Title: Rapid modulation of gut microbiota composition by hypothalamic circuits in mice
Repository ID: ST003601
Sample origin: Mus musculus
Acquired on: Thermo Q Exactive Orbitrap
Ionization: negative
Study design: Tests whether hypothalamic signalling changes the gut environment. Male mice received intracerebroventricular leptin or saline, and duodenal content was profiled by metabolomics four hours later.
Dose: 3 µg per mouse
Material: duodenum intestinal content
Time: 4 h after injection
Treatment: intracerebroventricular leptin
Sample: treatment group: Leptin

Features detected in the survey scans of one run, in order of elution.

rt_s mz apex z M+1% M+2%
848 236.953 6.1e4 - - -
848 248.078 5.1e4 - - -
848 62.985 4.8e4 - - -
848 185.094 4.7e4 - - -
848 183.000 4.7e4 - - -
848 82.947 4.5e4 - - -
848 188.934 4.4e4 - - -
848 99.009 4.2e4 - - -
848 216.877 3.3e4 - - -
848 162.941 3.0e4 - - -
848 124.956 2.7e4 - - -
852 218.079 3.4e5 - - -
852 157.977 1.3e5 - - -
852 162.983 5.7e4 - - -
852 88.005 5.5e4 - - -
852 194.925 4.0e4 - - -
852 118.006 3.5e4 - - -
855 187.862 3.3e5 - - -
855 162.840 3.3e5 - - -
855 90.982 2.4e5 - - -
855 214.880 1.0e5 - - -
855 169.052 1.0e5 - - -
855 159.973 9.1e4 - - -
855 258.915 7.9e4 - - -
855 235.926 7.7e4 - - -
855 565.049 7.0e4 - - -
855 249.942 5.0e4 - - -
855 218.104 3.6e4 - - -
855 224.042 2.6e4 - - -
855 73.971 2.2e4 - - -
858 91.028 4.4e5 - - -
858 86.000 3.0e5 - - -
858 112.939 1.8e5 - - -
858 182.998 1.2e5 - - -
858 368.194 7.1e4 - - -
858 159.067 5.3e4 - - -
858 143.036 4.7e4 - - -
858 191.856 4.4e4 - - -
858 156.006 4.0e4 - - -
858 141.987 4.0e4 - - -
861 235.954 4.8e5 - - -
861 208.935 1.3e5 - - -
861 119.948 1.3e5 - - -
861 91.014 1.1e5 - - -
861 142.983 8.7e4 - - -
861 431.190 6.2e4 - - -
861 145.015 4.6e4 - - -
861 265.950 4.5e4 - - -
861 326.903 4.5e4 - - -
861 116.908 4.2e4 - - -
861 197.890 3.6e4 - - -
861 159.880 3.3e4 - - -
861 666.163 3.0e4 - - -
861 211.914 2.5e4 - - -
864 267.146 3.1e5 - - -
864 160.843 3.0e5 - - -
864 189.859 1.9e5 - - -
864 338.183 1.8e5 - - -
864 172.959 1.3e5 - - -
864 102.958 1.2e5 - - -
864 157.013 9.5e4 - - -
864 164.948 7.9e4 - - -
864 197.964 6.8e4 - - -
864 174.003 6.6e4 - - -
864 340.142 4.7e4 - - -
864 240.911 4.5e4 - - -
864 181.939 4.2e4 - - -
868 91.028 2.3e5 - - -
868 285.102 2.1e5 - - -
868 183.005 3.8e4 - - -
871 90.981 3.9e5 - - -
871 91.026 2.4e5 - - -
871 324.167 5.5e4 - - -
871 144.047 3.6e4 - - -
874 90.980 2.4e5 - - -
877 594.196 2.0e5 - - -
877 274.069 1.4e5 - - -
877 122.987 1.2e5 - - -
877 113.026 6.9e4 - - -
877 255.010 6.1e4 - - -
877 229.062 4.7e4 - - -
877 226.065 4.6e4 - - -
877 515.287 4.5e4 - - -
877 401.291 3.1e4 - - -
880 218.036 2.0e5 - - -
880 507.118 7.1e4 - - -
880 127.041 3.9e4 - - -
880 280.035 3.8e4 - - -
880 259.004 3.5e4 - - -
880 272.090 3.3e4 - - -
884 245.054 2.9e5 - - -
884 296.052 2.6e5 - - -
884 296.981 1.4e5 - - -
884 182.997 1.1e5 - - -
884 317.010 1.1e5 - - -
884 479.117 8.9e4 - - -
884 220.033 7.2e4 - - -
884 312.929 7.0e4 - - -
884 310.932 6.6e4 - - -
884 428.121 5.9e4 - - -
884 103.005 5.8e4 - - -
884 130.063 5.6e4 - - -
884 88.989 5.6e4 - - -
884 140.013 4.9e4 - - -
884 138.032 3.1e4 - - -
887 267.146 3.3e5 - - -
887 119.036 5.9e4 - - -
887 146.029 4.7e4 - - -
887 373.995 3.9e4 - - -
887 313.238 3.2e4 - - -
887 73.030 3.0e4 - - -
887 173.058 2.5e4 - - -
890 155.047 2.1e5 - - -
890 72.993 7.4e4 - - -
890 220.963 4.3e4 - - -
890 84.010 3.9e4 - - -
890 124.956 3.3e4 - - -
890 192.034 3.0e4 - - -
893 68.996 3.6e5 - - -
893 253.131 2.4e5 - - -
893 129.977 1.7e5 - - -
893 186.934 3.2e4 - - -
896 146.967 6.8e5 - - -
896 354.178 2.3e5 - - -
896 372.225 1.7e5 - - -
896 329.219 1.4e5 - - -
896 320.173 1.3e5 - - -
896 363.204 6.9e4 - - -
896 118.006 3.3e4 - - -
900 280.026 3.5e5 - - -
900 232.932 1.5e5 - - -
900 66.010 1.1e5 - - -
900 348.014 5.7e4 - - -
900 91.991 4.6e4 - - -
900 188.982 3.5e4 - - -
903 216.910 6.3e5 - - -
903 174.938 4.7e5 - - -
903 98.957 4.5e5 - - -
903 377.993 1.8e5 - - -
903 229.937 7.7e4 - - -
903 233.930 3.8e4 - - -
903 168.982 2.5e4 - - -
906 164.948 3.6e5 - - -
906 237.888 1.6e5 - - -
906 314.877 1.2e5 - - -
906 246.988 7.9e4 - - -
906 232.884 7.0e4 - - -
906 262.902 5.9e4 - - -
906 270.925 5.0e4 - - -
906 171.079 4.1e4 - - -
906 132.068 3.7e4 - - -
906 114.021 3.6e4 - - -
909 132.869 4.5e5 - - -
909 134.866 2.7e5 - - -
909 292.166 2.1e5 - - -
909 124.985 1.0e5 - - -
909 115.041 6.7e4 - - -
909 186.930 5.5e4 - - -
909 249.942 4.9e4 - - -
909 267.953 4.7e4 - - -
912 71.014 2.7e5 - - -
912 248.922 1.7e5 - - -
912 181.939 1.7e5 - - -
912 175.026 1.4e5 - - -
912 136.864 1.4e5 - - -
912 210.941 1.0e5 - - -
912 232.923 7.1e4 - - -
912 154.920 6.8e4 - - -
912 164.936 6.4e4 - - -
912 153.032 4.8e4 - - -
912 241.899 4.0e4 - - -
912 126.906 3.3e4 - - -
916 286.188 2.0e5 - - -
916 216.877 7.4e4 - - -
916 132.955 4.6e4 - - -
916 324.168 4.4e4 - - -
916 163.041 3.6e4 - - -
916 146.924 3.6e4 - - -
922 68.996 3.8e5 - - -
922 317.125 1.5e5 - - -
922 182.998 1.2e5 - - -
922 159.880 9.9e4 - - -
925 91.027 3.7e5 - - -
925 342.045 5.0e4 - - -
925 132.983 2.9e4 - - -
925 313.239 2.9e4 - - -
925 150.057 2.0e4 - - -
929 130.985 1.4e5 - - -
929 208.962 7.1e4 - - -
932 258.182 5.9e5 1 13 -
932 315.204 6.9e4 - - -
932 272.959 6.2e4 - - -
932 194.925 3.7e4 - - -
935 91.027 4.1e5 - - -
935 159.980 2.2e5 - - -
935 157.977 2.1e5 - - -
935 91.013 1.5e5 - - -
935 90.995 1.5e5 - - -
935 254.015 7.8e4 - - -
935 203.005 4.5e4 - - -
935 118.905 4.2e4 - - -
935 312.929 3.9e4 - - -
935 216.938 3.3e4 - - -
935 304.909 2.4e4 - - -
938 90.981 4.1e5 - - -
938 172.099 5.1e4 - - -
938 197.891 4.4e4 - - -
938 114.021 3.1e4 - - -
938 150.948 3.0e4 - - -
941 164.837 2.8e5 - - -
941 243.956 8.1e4 - - -
941 158.848 7.1e4 - - -
941 209.950 6.7e4 - - -
941 170.872 6.2e4 - - -
941 192.960 5.6e4 - - -
941 161.877 4.7e4 - - -
941 180.901 4.7e4 - - -
941 158.992 3.9e4 - - -
941 147.964 3.3e4 - - -
944 226.966 2.2e5 - - -
944 175.970 1.6e5 - - -
944 191.856 9.6e4 - - -
944 248.960 7.0e4 - - -
944 185.867 5.6e4 - - -
944 381.190 5.3e4 - - -
944 237.951 4.5e4 - - -
944 113.050 3.9e4 - - -
944 182.923 3.1e4 - - -
948 253.131 3.9e5 - - -
948 129.977 3.9e5 - - -
948 103.041 1.7e5 - - -
948 208.935 9.8e4 - - -
948 130.959 9.5e4 - - -
948 149.048 8.3e4 - - -
948 258.916 7.5e4 - - -
948 148.951 6.6e4 - - -
948 211.914 4.8e4 - - -
948 144.925 4.7e4 - - -
948 84.944 4.5e4 - - -
948 62.985 3.9e4 - - -
948 172.995 3.3e4 - - -
951 229.004 9.5e4 - - -
951 174.003 9.5e4 - - -
951 294.953 7.1e4 - - -
951 386.241 6.6e4 - - -
951 148.971 5.5e4 - - -
951 313.098 3.6e4 - - -
951 326.904 3.0e4 - - -
951 140.013 3.0e4 - - -
951 183.055 2.4e4 - - -
954 68.996 4.2e5 - - -
954 235.954 3.6e5 - - -
954 214.881 2.4e5 - - -
954 119.948 1.8e5 - - -
954 102.958 1.2e5 - - -
954 345.215 7.7e4 - - -
954 121.945 7.0e4 - - -
954 116.908 5.6e4 - - -
954 467.301 3.9e4 - - -
954 158.983 3.4e4 - - -
954 208.974 3.4e4 - - -
957 180.974 1.1e5 - - -
957 416.251 5.3e4 - - -
957 210.932 5.1e4 - - -
957 240.911 4.8e4 - - -
957 177.967 2.7e4 - - -
960 258.182 4.1e5 - - -
960 236.953 4.6e4 - - -
960 144.047 2.8e4 - - -
964 257.071 1.9e5 - - -
964 220.962 2.9e4 - - -
970 226.070 6.1e5 - - -
970 318.143 5.5e5 - - -
970 222.050 5.0e5 - - -
970 331.114 3.9e5 - - -
970 239.040 3.8e5 - - -
970 162.071 2.1e5 - - -
970 155.060 1.8e5 - - -
970 190.040 1.7e5 - - -
970 248.051 1.1e5 - - -
970 137.037 1.0e5 - - -
970 268.055 9.5e4 - - -
970 253.987 8.6e4 - - -
970 274.011 8.4e4 - - -
970 294.990 6.6e4 - - -
970 282.005 6.2e4 - - -
970 192.036 5.8e4 - - -
970 162.078 5.6e4 - - -
970 268.042 5.6e4 - - -
970 146.029 4.5e4 - - -
970 328.028 3.9e4 - - -
970 451.270 2.7e4 - - -
973 231.061 1.3e5 - - -
973 212.021 1.3e5 - - -
973 248.078 3.6e4 - - -
977 90.981 3.9e5 - - -
977 347.176 2.8e4 - - -
980 91.027 4.2e5 - - -
980 68.996 3.9e5 - - -
980 132.869 3.1e5 - - -
980 235.954 2.9e5 - - -
980 91.013 1.6e5 - - -
980 290.037 9.1e4 - - -
980 96.010 6.0e4 - - -
980 132.068 5.3e4 - - -
980 125.001 3.9e4 - - -
980 127.005 3.8e4 - - -
983 136.053 3.1e4 - - -
986 90.981 3.8e5 - - -
986 345.214 2.0e5 - - -
986 155.047 1.6e5 - - -
986 319.035 9.5e4 - - -
986 309.079 7.3e4 - - -
989 183.113 4.3e5 - - -
989 125.026 1.3e5 - - -
989 201.125 1.1e5 - - -
989 229.006 1.0e5 - - -
989 91.016 8.9e4 - - -
989 187.098 8.4e4 - - -
989 171.079 4.8e4 - - -
989 185.094 3.9e4 - - -
989 73.029 3.7e4 - - -
989 91.035 3.3e4 - - -
993 241.092 5.5e5 1 8 -
993 131.084 5.4e5 - - -
993 182.986 3.3e5 - - -
993 236.100 2.4e5 - - -
993 347.216 2.4e5 - - -
993 533.105 1.7e5 - - -
993 161.047 1.6e5 - - -
993 155.000 1.4e5 - - -
993 174.102 1.3e5 - - -
993 209.082 9.7e4 - - -
993 423.275 7.4e4 - - -
993 94.012 6.4e4 - - -
993 276.139 6.3e4 - - -
993 255.010 3.9e4 - - -
993 467.302 3.8e4 - - -
993 196.055 3.4e4 - - -
996 140.987 5.0e5 - - -
996 90.981 3.8e5 - - -
996 182.998 1.3e5 - - -
996 258.082 1.3e5 - - -
996 299.096 7.3e4 - - -
996 88.005 5.0e4 - - -
996 159.067 4.7e4 - - -
999 91.029 3.1e5 - - -
999 272.173 8.6e4 - - -
999 168.079 5.4e4 - - -
999 118.905 4.5e4 - - -
999 144.047 3.4e4 - - -
1002 255.110 4.0e5 - - -
1002 244.167 1.4e5 - - -
1002 183.005 3.5e4 - - -
1002 126.906 3.2e4 - - -
1002 226.065 2.6e4 - - -
1005 187.862 6.2e5 - - -
1005 160.843 5.3e5 - - -
1005 162.840 4.8e5 - - -
1005 68.996 4.7e5 - - -
1005 189.859 3.8e5 - - -
1005 214.881 2.0e5 - - -
1005 91.026 1.5e5 - - -
1005 288.095 1.3e5 - - -
1005 164.837 1.3e5 - - -
1005 568.311 9.3e4 - - -
1005 171.007 3.8e4 - - -
1005 235.926 3.8e4 - - -
1009 225.100 3.5e5 - - -
1009 315.204 6.6e4 - - -
1009 181.073 6.2e4 - - -
1009 194.104 4.9e4 - - -
1009 140.013 2.7e4 - - -
1009 222.924 2.5e4 - - -
1012 142.983 9.6e4 - - -
1012 228.983 8.6e4 - - -
1012 386.241 7.1e4 - - -
1012 283.105 5.3e4 - - -
1012 228.979 3.5e4 - - -
1015 91.027 4.4e5 - - -
1015 273.020 2.6e5 - - -
1015 218.964 2.3e5 - - -
1015 172.959 2.0e5 - - -
1015 208.935 1.7e5 - - -
1015 291.028 1.2e5 - - -
1015 182.997 1.1e5 - - -
1015 181.038 7.7e4 - - -
1015 185.013 6.7e4 - - -
1015 313.931 6.4e4 - - -
1015 213.086 5.9e4 - - -
1015 286.951 5.0e4 - - -
1015 174.042 3.2e4 - - -
1015 167.047 2.5e4 - - -
1019 235.954 6.0e5 - - -
1019 75.009 4.6e5 - - -
1019 145.099 3.4e5 - - -
1019 236.954 7.0e4 - - -
1019 286.912 3.5e4 - - -
1022 90.911 3.8e4 - - -
1022 113.050 3.2e4 - - -
